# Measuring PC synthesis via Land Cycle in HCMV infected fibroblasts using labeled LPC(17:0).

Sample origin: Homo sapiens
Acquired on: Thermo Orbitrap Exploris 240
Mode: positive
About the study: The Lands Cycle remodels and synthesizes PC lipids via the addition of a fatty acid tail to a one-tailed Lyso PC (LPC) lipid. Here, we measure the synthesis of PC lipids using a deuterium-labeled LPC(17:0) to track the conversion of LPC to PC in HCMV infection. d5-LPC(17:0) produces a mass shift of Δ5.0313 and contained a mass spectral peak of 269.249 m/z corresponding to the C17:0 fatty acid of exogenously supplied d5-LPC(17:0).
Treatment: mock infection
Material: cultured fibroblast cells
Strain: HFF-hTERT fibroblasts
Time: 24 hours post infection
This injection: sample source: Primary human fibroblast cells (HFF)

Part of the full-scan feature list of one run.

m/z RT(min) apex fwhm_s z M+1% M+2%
876.801 17.19 9.0e5 3 1 67 -
489.225 17.19 9.0e5 446 1 27 -
896.769 17.19 8.9e5 3 1 56 -
898.785 17.19 8.8e5 3 1 65 -
699.632 17.19 8.7e5 18 1 19 -
900.801 17.19 7.5e5 3 1 69 -
492.405 17.20 2.5e6 570 - - -
399.178 17.67 2.3e6 478 - - -
493.408 17.87 7.5e5 570 - - -
209.117 17.90 7.7e5 37 - - -
209.117 18.24 7.7e5 44 - - -
209.117 19.74 7.6e5 55 - - -
413.266 20.93 9.8e5 584 - - -
256.263 26.99 1.4e7 21 1 18 -
284.295 27.24 1.5e7 16 1 19 2
391.284 27.48 9.2e6 12 1 27 3
492.405 27.48 6.2e6 12 1 30 5
413.266 27.48 4.3e6 14 1 25 3
478.389 27.48 1.2e6 12 1 31 -
338.342 27.57 3.2e6 10 1 23 3
